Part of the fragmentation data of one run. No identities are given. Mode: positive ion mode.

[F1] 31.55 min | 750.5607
• 577.430 : 51
• 663.473 : 95
• 671.522 : 70
• 674.679 : 80
• 675.815 : 63
• 687.671 : 67
• 689.646 : 111
• 690.540 : 166
• 691.601 : 85
• 692.524 : 49
• 704.862 : 51
• 713.538 : 54
• 714.690 : 226
• 715.634 : 161
• 731.651 : 537
• 732.664 : 999
• 733.608 : 307
• 740.993 : 93

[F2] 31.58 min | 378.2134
• 111.148 : 43
• 113.133 : 37
• 123.137 : 67
• 139.024 : 36
• 194.066 : 38
• 248.267 : 42
• 290.165 : 44
• 304.359 : 52
• 318.367 : 197
• 319.302 : 47
• 320.293 : 60
• 321.314 : 49
• 332.281 : 83
• 334.294 : 58
• 342.316 : 81
• 343.327 : 45
• 360.317 : 999
• 361.330 : 138

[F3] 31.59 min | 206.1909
• 59.088 : 69
• 110.079 : 75
• 112.071 : 101
• 122.137 : 276
• 123.152 : 86
• 124.166 : 85
• 134.102 : 79
• 135.172 : 304
• 136.107 : 216
• 138.173 : 45
• 150.151 : 138
• 162.084 : 67
• 165.119 : 45
• 178.129 : 331
• 188.167 : 999
• 189.149 : 900
• 190.155 : 38

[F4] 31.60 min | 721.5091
• 591.403 : 62
• 605.496 : 61
• 647.535 : 87
• 658.711 : 85
• 659.778 : 51
• 661.285 : 786
• 662.858 : 52
• 663.523 : 62
• 665.504 : 97
• 674.459 : 56
• 675.703 : 97
• 684.664 : 104
• 685.601 : 193
• 686.633 : 64
• 687.567 : 48
• 702.637 : 667
• 703.577 : 999
• 704.519 : 232

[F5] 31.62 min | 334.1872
• 97.095 : 125
• 101.067 : 112
• 109.140 : 113
• 111.094 : 88
• 112.975 : 93
• 115.109 : 80
• 123.049 : 98
• 149.091 : 156
• 167.114 : 94
• 171.165 : 118
• 204.153 : 95
• 235.178 : 71
• 274.221 : 111
• 276.197 : 77
• 299.143 : 94
• 306.278 : 102
• 316.168 : 999
• 317.184 : 272

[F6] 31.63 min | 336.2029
• 97.024 : 59
• 101.006 : 59
• 109.130 : 61
• 123.062 : 200
• 164.213 : 130
• 237.215 : 93
• 251.239 : 77
• 258.198 : 57
• 276.223 : 89
• 278.314 : 80
• 290.263 : 72
• 294.255 : 65
• 300.236 : 178
• 301.261 : 142
• 308.342 : 56
• 317.377 : 64
• 318.245 : 999
• 319.255 : 325

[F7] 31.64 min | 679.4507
• 567.327 : 111
• 605.394 : 118
• 607.443 : 58
• 619.471 : 34
• 621.708 : 30
• 622.824 : 82
• 623.442 : 462
• 660.820 : 201
• 661.525 : 999
• 662.480 : 246

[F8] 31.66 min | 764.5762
• 102.128 : 999
• 121.102 : 44
• 123.080 : 46
• 123.117 : 31
• 137.096 : 31
• 212.200 : 33
• 410.506 : 30
• 515.113 : 33
• 677.546 : 36
• 728.569 : 47

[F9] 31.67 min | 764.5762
• 386.281 : 44
• 534.088 : 62
• 535.566 : 39
• 632.547 : 62
• 634.567 : 42
• 646.577 : 43
• 647.439 : 40
• 677.052 : 86
• 690.451 : 54
• 703.026 : 43
• 704.722 : 104
• 706.593 : 71
• 718.788 : 54
• 728.611 : 213
• 729.804 : 105
• 745.649 : 203
• 746.709 : 999
• 747.734 : 198

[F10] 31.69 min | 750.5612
• 618.535 : 51
• 619.490 : 46
• 620.345 : 45
• 647.511 : 43
• 661.447 : 66
• 663.641 : 163
• 688.642 : 74
• 689.645 : 110
• 690.505 : 167
• 691.590 : 83
• 692.645 : 44
• 696.728 : 53
• 713.844 : 48
• 714.621 : 100
• 715.650 : 145
• 731.584 : 413
• 732.591 : 999
• 733.676 : 306

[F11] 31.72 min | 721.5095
• 531.329 : 42
• 591.254 : 75
• 605.549 : 47
• 633.699 : 67
• 647.515 : 80
• 659.780 : 47
• 660.756 : 183
• 661.537 : 601
• 663.478 : 91
• 664.443 : 42
• 665.438 : 92
• 677.554 : 63
• 684.829 : 97
• 685.612 : 185
• 686.646 : 65
• 702.589 : 582
• 703.609 : 999
• 704.541 : 212

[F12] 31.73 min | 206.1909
• 107.074 : 71
• 120.064 : 75
• 122.103 : 100
• 138.139 : 116
• 149.105 : 252
• 163.137 : 184
• 170.155 : 140
• 174.157 : 52
• 178.173 : 100
• 188.060 : 999
• 189.119 : 368

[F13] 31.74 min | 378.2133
• 97.063 : 56
• 99.108 : 55
• 123.093 : 40
• 127.066 : 43
• 137.062 : 42
• 192.072 : 42
• 282.320 : 47
• 290.034 : 51
• 318.262 : 191
• 319.366 : 43
• 320.311 : 85
• 336.325 : 45
• 342.290 : 80
• 343.117 : 52
• 350.289 : 59
• 359.273 : 75
• 360.271 : 999
• 361.249 : 113

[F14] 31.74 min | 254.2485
• 100.083 : 806
• 137.164 : 204
• 142.171 : 67
• 150.161 : 83
• 155.147 : 208
• 168.215 : 271
• 179.124 : 207
• 180.066 : 81
• 184.154 : 73
• 194.226 : 351
• 195.966 : 487
• 197.133 : 172
• 218.234 : 67
• 219.196 : 142
• 222.230 : 76
• 226.224 : 74
• 236.117 : 999
• 237.209 : 220

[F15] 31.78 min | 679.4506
• 567.374 : 88
• 605.401 : 88
• 607.413 : 54
• 619.530 : 35
• 623.309 : 527
• 660.851 : 230
• 661.508 : 999
• 662.456 : 227

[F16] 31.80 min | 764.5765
• 97.065 : 35
• 98.107 : 36
• 102.128 : 999
• 141.925 : 35
• 194.119 : 37
• 208.090 : 39
• 296.057 : 42
• 349.979 : 37
• 411.047 : 38
• 429.441 : 43
• 464.197 : 45
• 492.496 : 36
• 538.163 : 39
• 546.272 : 40
• 571.161 : 39
• 588.785 : 42
• 656.344 : 42
• 725.870 : 40

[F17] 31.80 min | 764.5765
• 574.747 : 107
• 646.668 : 66
• 662.859 : 74
• 674.238 : 135
• 676.674 : 127
• 688.700 : 114
• 690.781 : 120
• 701.972 : 90
• 703.715 : 66
• 704.668 : 157
• 705.703 : 78
• 711.585 : 140
• 718.713 : 88
• 728.555 : 275
• 729.645 : 293
• 746.061 : 600
• 746.678 : 999
• 747.397 : 203

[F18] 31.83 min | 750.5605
• 519.473 : 43
• 632.626 : 53
• 659.630 : 97
• 660.974 : 74
• 662.490 : 99
• 663.532 : 122
• 673.889 : 42
• 687.612 : 43
• 688.661 : 46
• 689.680 : 93
• 690.661 : 188
• 697.612 : 49
• 703.690 : 77
• 714.543 : 143
• 715.602 : 156
• 731.651 : 454
• 732.676 : 999
• 733.627 : 313

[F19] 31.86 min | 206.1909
• 96.119 : 102
• 99.982 : 92
• 110.025 : 91
• 113.079 : 89
• 121.017 : 65
• 122.060 : 83
• 123.103 : 42
• 124.027 : 32
• 136.161 : 81
• 146.990 : 67
• 149.190 : 105
• 149.959 : 245
• 161.052 : 224
• 163.205 : 96
• 164.158 : 330
• 178.169 : 138
• 188.100 : 999

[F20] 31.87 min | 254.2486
• 137.159 : 261
• 138.120 : 88
• 142.177 : 81
• 154.140 : 90
• 168.164 : 407
• 179.144 : 178
• 182.184 : 442
• 194.150 : 390
• 195.176 : 81
• 196.156 : 194
• 197.114 : 86
• 208.253 : 87
• 212.159 : 125
• 218.161 : 228
• 219.125 : 98
• 222.087 : 142
• 236.129 : 999
• 237.213 : 432

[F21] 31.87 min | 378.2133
• 99.085 : 39
• 115.097 : 48
• 123.120 : 83
• 125.165 : 33
• 192.126 : 34
• 224.155 : 35
• 290.341 : 33
• 318.335 : 147
• 319.322 : 37
• 320.195 : 50
• 322.376 : 37
• 332.322 : 58
• 342.268 : 60
• 343.186 : 62
• 350.394 : 33
• 359.404 : 65
• 360.257 : 999
• 361.250 : 209

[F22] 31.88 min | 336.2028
• 115.129 : 40
• 123.049 : 69
• 137.141 : 86
• 152.127 : 38
• 164.118 : 84
• 222.234 : 113
• 261.160 : 46
• 276.145 : 160
• 278.186 : 90
• 290.153 : 107
• 292.257 : 41
• 294.219 : 43
• 300.089 : 126
• 301.055 : 95
• 304.253 : 54
• 308.300 : 47
• 318.189 : 999
• 319.259 : 276

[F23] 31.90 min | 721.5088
• 577.420 : 57
• 589.397 : 67
• 591.468 : 106
• 605.391 : 63
• 633.661 : 52
• 658.652 : 73
• 660.618 : 156
• 661.513 : 702
• 663.648 : 70
• 664.592 : 63
• 665.461 : 73
• 675.701 : 68
• 684.680 : 88
• 685.605 : 184
• 686.635 : 59
• 702.621 : 606
• 703.619 : 999
• 704.697 : 149

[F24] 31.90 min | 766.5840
• 291.171 : 64
• 309.242 : 31
• 335.264 : 33
• 397.192 : 32
• 661.455 : 46
• 705.492 : 66
• 706.614 : 93
• 708.585 : 33
• 730.678 : 74
• 731.639 : 45
• 747.862 : 258
• 748.822 : 576
• 749.550 : 999

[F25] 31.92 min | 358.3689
• 340.215 : 5
• 358.369 : 999

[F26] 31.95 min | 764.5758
• 95.086 : 49
• 102.128 : 999
• 109.102 : 34
• 123.082 : 47
• 148.856 : 30
• 156.921 : 32

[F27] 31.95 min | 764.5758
• 575.524 : 56
• 634.385 : 61
• 646.880 : 73
• 676.665 : 125
• 690.381 : 81
• 700.500 : 65
• 701.783 : 134
• 703.945 : 167
• 704.748 : 170
• 706.669 : 137
• 710.334 : 63
• 727.912 : 91
• 728.912 : 182
• 729.692 : 154
• 745.025 : 59
• 745.910 : 730
• 746.630 : 999
• 747.573 : 442

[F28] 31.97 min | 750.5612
• 432.067 : 80
• 505.436 : 62
• 506.444 : 50
• 662.577 : 78
• 663.482 : 102
• 669.652 : 59
• 675.726 : 59
• 687.644 : 78
• 688.614 : 103
• 689.619 : 127
• 690.682 : 154
• 704.898 : 54
• 714.096 : 108
• 714.806 : 140
• 715.647 : 78
• 731.634 : 644
• 732.689 : 999
• 733.589 : 288

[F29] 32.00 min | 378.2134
• 101.110 : 40
• 115.125 : 55
• 123.109 : 60
• 234.226 : 31
• 248.285 : 35
• 276.139 : 36
• 290.349 : 50
• 316.337 : 33
• 318.341 : 160
• 320.305 : 78
• 321.287 : 36
• 332.329 : 69
• 334.339 : 39
• 336.291 : 67
• 343.380 : 82
• 350.405 : 61
• 360.258 : 999
• 361.220 : 150

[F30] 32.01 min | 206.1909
• 81.109 : 54
• 111.030 : 32
• 122.118 : 30
• 124.033 : 32
• 136.122 : 257
• 148.107 : 58
• 149.134 : 249
• 164.142 : 103
• 165.182 : 193
• 178.051 : 225
• 188.191 : 644
• 189.236 : 999
• 190.005 : 110

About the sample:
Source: Homo sapiens
Mass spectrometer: LTQ Orbitrap Velos
Sample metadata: strain: HEK293T-ACE2; treatment: SARS-CoV-2 infection (USA-WA1/2020); material: cells; time: 24 h
Project: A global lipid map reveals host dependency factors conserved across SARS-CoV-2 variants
